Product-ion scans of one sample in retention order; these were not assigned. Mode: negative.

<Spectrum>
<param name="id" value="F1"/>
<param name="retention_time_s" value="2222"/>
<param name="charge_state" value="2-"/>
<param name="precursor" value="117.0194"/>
<mz_array>73.0292 117.0195 99.0089</mz_array>
<intensity_array>999 239 94</intensity_array>
</Spectrum>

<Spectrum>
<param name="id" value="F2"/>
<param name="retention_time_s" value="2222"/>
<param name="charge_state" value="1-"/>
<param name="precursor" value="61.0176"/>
<mz_array>61.0176 60.9881 60.9926</mz_array>
<intensity_array>999 81 41</intensity_array>
</Spectrum>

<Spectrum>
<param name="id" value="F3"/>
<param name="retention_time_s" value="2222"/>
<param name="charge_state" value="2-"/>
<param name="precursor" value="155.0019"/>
<mz_array>172.9582 59.0133 91.6324 111.0817 123.5328 106.9577 127.7479 58.6199 118.0315 130.0573 92.8012 75.1035 57.0339 89.3706 126.3685 59.7906</mz_array>
<intensity_array>999 827 650 484 470 462 451 443 440 419 414 404 377 363 362 360</intensity_array>
</Spectrum>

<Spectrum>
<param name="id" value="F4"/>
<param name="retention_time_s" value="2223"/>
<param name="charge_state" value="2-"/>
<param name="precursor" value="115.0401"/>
<mz_array>71.0499 115.0401 59.0133 97.0296 71.0135 91.6334</mz_array>
<intensity_array>999 454 173 130 129 51</intensity_array>
</Spectrum>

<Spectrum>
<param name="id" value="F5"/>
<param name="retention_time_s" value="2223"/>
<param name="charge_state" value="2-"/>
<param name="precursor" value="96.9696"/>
<mz_array>78.9588 96.9696</mz_array>
<intensity_array>999 197</intensity_array>
</Spectrum>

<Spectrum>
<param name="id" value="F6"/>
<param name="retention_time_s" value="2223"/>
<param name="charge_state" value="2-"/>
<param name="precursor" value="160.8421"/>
<mz_array>160.8423 73.0290 85.0292 131.7185 93.4990 77.7319 127.6234 140.8497 79.8426 145.3155 122.8719 129.8695 123.0061 156.9661 136.9379 165.7085 71.5632 123.3896 87.5601 78.0588 63.1222 62.7026 55.2462 54.6926</mz_array>
<intensity_array>999 31 19 19 19 19 19 18 18 18 18 18 18 17 17 16 16 16 16 15 15 14 13 13</intensity_array>
</Spectrum>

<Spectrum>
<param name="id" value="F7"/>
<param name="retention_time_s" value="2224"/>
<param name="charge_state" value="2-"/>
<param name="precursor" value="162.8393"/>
<mz_array>162.8393 119.0504 135.4927 131.2169 83.9501 87.0511 165.7155 90.7206 115.5501 120.1298 64.9700 130.2744 86.5717 52.0066 94.8268 58.0181 56.2406 54.0397 52.2606 50.4046</mz_array>
<intensity_array>999 105 18 17 17 17 16 16 16 15 15 15 15 14 14 14 13 12 12 11</intensity_array>
</Spectrum>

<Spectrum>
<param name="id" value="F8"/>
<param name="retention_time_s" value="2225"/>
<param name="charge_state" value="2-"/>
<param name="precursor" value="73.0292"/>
<mz_array>73.0292 67.1744 64.7910 80.2836 64.4078 85.3208 60.0763 89.5864 51.5937</mz_array>
<intensity_array>999 11 11 10 10 10 10 9 9</intensity_array>
</Spectrum>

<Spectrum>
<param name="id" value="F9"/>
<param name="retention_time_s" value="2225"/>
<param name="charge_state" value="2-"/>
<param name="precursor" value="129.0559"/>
<mz_array>129.0557 59.0133 85.0293 57.0340 85.0656 111.0452 83.0499 91.6334 127.2106 78.2736 118.0546 55.4037 107.2350 123.4489 108.2299 130.7118 73.4186 141.2582 118.7892 56.9497 70.5964 70.1320 60.5006 56.6169</mz_array>
<intensity_array>999 556 391 325 231 194 65 62 45 44 43 42 42 42 41 38 38 38 37 37 36 35 34 31</intensity_array>
</Spectrum>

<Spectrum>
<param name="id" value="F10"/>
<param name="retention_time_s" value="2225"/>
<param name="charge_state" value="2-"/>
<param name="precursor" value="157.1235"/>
<mz_array>157.1236 97.0659 113.0972 139.0767 75.0084 59.0133 113.0608 150.4682 161.9115 113.3526 109.5191 73.0292 77.9873 77.9282 162.2580 170.6609 111.0817 70.2221 117.2168 73.7700 51.5427 55.1932 59.0498 57.0339</mz_array>
<intensity_array>999 108 76 73 38 28 21 17 17 17 15 15 15 15 14 14 14 13 13 13 12 12 11 11</intensity_array>
</Spectrum>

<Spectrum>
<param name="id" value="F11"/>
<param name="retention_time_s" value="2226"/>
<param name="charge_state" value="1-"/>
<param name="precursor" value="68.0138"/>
<mz_array>68.0138 50.0030</mz_array>
<intensity_array>999 578</intensity_array>
</Spectrum>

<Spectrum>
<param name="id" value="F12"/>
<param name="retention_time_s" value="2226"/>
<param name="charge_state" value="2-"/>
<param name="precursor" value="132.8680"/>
<mz_array>115.0037 132.8680 71.0135 72.9927 89.0243 59.0132</mz_array>
<intensity_array>999 600 387 97 54 41</intensity_array>
</Spectrum>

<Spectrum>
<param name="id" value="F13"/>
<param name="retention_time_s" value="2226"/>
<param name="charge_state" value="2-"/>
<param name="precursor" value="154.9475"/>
<mz_array>154.9475 172.9576 59.0133 172.2961 165.0917 137.0604 125.8994 110.8269 89.8699 99.8470 170.4509 138.1765 104.9056 174.3358 101.2261 65.6360 57.0870 69.7441 71.2142 50.8666 67.6153</mz_array>
<intensity_array>999 32 19 19 19 18 17 17 17 16 16 16 15 15 14 14 14 14 13 12 12</intensity_array>
</Spectrum>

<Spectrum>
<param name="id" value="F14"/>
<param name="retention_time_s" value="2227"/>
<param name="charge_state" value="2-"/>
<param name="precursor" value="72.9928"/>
<mz_array>72.9928 77.7427 82.2965 60.8779 78.3678 86.5260 75.4007 52.3614</mz_array>
<intensity_array>999 9 9 9 8 8 8 7</intensity_array>
</Spectrum>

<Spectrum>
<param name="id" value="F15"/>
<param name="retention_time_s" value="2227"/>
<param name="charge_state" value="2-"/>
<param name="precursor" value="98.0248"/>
<mz_array>98.0248 91.6321 116.2466 105.0427 68.9996 76.8398 54.5166 77.4168 69.2479 58.6007 85.3728 59.9221 70.0294 57.1129</mz_array>
<intensity_array>999 14 9 9 9 9 9 9 8 8 8 8 7 7</intensity_array>
</Spectrum>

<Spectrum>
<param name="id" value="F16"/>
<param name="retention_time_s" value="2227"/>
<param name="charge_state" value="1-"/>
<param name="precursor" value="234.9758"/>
<mz_array>59.0133 131.9727 175.9624</mz_array>
<intensity_array>999 93 78</intensity_array>
</Spectrum>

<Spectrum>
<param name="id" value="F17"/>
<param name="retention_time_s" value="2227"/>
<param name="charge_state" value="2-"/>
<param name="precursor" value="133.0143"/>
<mz_array>115.0037 71.0135 133.0143 72.9928 89.0243</mz_array>
<intensity_array>999 423 381 95 65</intensity_array>
</Spectrum>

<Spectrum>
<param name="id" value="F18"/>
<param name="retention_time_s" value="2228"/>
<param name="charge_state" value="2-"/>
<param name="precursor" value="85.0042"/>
<mz_array>85.0042 57.9928 90.1250 53.1845 53.1828 53.0040 50.8357</mz_array>
<intensity_array>999 83 15 13 12 12 12</intensity_array>
</Spectrum>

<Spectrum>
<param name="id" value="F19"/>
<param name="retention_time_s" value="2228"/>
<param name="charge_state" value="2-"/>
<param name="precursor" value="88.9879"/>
<mz_array>59.0133 60.9926 88.9879 91.6328 82.9800 94.0206 86.0273</mz_array>
<intensity_array>999 457 221 60 45 43 42</intensity_array>
</Spectrum>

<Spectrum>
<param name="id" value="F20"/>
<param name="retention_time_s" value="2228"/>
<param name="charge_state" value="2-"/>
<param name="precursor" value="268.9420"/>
<mz_array>166.9107 226.9318 208.9212 164.9313 184.9211 182.9421</mz_array>
<intensity_array>999 798 715 454 338 144</intensity_array>
</Spectrum>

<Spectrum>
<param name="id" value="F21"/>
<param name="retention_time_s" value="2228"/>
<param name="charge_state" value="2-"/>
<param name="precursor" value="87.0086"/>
<mz_array>87.0087 88.9692 89.6362 53.3116 58.7430 62.1017 91.6339 80.8561 88.6925 78.1715 60.0255</mz_array>
<intensity_array>999 179 176 168 156 151 150 149 149 143 128</intensity_array>
</Spectrum>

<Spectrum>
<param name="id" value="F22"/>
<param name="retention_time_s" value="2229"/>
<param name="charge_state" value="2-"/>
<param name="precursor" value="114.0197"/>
<mz_array>96.0090 114.0197 72.9927 52.0186 72.0087 132.0725 125.2567 75.3430 101.8361 52.2013 59.0437 55.8509 64.5823 94.4096 50.7034</mz_array>
<intensity_array>999 368 221 108 90 53 52 48 47 47 46 46 46 45 41</intensity_array>
</Spectrum>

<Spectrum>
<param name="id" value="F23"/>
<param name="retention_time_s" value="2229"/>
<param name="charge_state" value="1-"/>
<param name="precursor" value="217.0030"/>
<mz_array>59.0133 174.9926 217.0032</mz_array>
<intensity_array>999 438 87</intensity_array>
</Spectrum>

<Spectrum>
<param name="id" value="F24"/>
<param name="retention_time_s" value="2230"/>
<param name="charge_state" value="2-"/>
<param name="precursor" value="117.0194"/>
<mz_array>73.0291 117.0194 99.0088</mz_array>
<intensity_array>999 251 97</intensity_array>
</Spectrum>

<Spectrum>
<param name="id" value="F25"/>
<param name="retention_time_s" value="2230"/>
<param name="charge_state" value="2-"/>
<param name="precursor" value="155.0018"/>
<mz_array>111.0816 113.0610 137.0610 172.9579 110.9733 59.0133 142.0384 67.6307 122.5980 69.0164 84.0415 147.0537 130.4350 54.8403 116.3801 90.6206 55.5061 50.7960 57.5223</mz_array>
<intensity_array>999 855 616 608 561 502 480 473 469 462 461 452 441 435 432 422 409 401 383</intensity_array>
</Spectrum>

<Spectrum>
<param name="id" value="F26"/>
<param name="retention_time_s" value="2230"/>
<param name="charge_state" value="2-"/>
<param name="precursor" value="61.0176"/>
<mz_array>61.0176 60.9881 60.9926</mz_array>
<intensity_array>999 95 41</intensity_array>
</Spectrum>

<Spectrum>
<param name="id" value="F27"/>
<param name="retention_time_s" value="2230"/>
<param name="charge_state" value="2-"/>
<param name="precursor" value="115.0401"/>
<mz_array>71.0499 115.0401 59.0132 71.0134 97.0295 69.0341</mz_array>
<intensity_array>999 739 169 158 67 43</intensity_array>
</Spectrum>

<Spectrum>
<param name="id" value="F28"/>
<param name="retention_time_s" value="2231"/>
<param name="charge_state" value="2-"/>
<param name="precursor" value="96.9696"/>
<mz_array>78.9588 96.9696</mz_array>
<intensity_array>999 204</intensity_array>
</Spectrum>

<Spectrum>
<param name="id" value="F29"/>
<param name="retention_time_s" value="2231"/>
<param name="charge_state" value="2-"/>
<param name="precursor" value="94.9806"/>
<mz_array>76.9697 94.9806</mz_array>
<intensity_array>999 516</intensity_array>
</Spectrum>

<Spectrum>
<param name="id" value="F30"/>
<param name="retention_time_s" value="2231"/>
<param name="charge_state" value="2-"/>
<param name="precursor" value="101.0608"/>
<mz_array>101.0608 57.0340 68.9978 113.5497 54.6541 94.5711 56.2011 66.2939 61.0868 55.8758 50.3177</mz_array>
<intensity_array>999 326 38 35 32 31 28 28 27 27 26</intensity_array>
</Spectrum>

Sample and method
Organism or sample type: Mus musculus
Instrument: Thermo Exactive Plus Orbitrap
Preparation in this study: BMDMs stimulated 9 h, harvested in cold saline; three-phase chloroform/methanol/water extraction, aqueous phase dried; HILIC amide column, Q Exactive Orbitrap, positive and negative mode, data-dependent MS2.
Method: HILIC, negative mode
Material: bone marrow-derived macrophages
Treatment: LPS
Time: 9 h
Genotype: wild type
Dataset: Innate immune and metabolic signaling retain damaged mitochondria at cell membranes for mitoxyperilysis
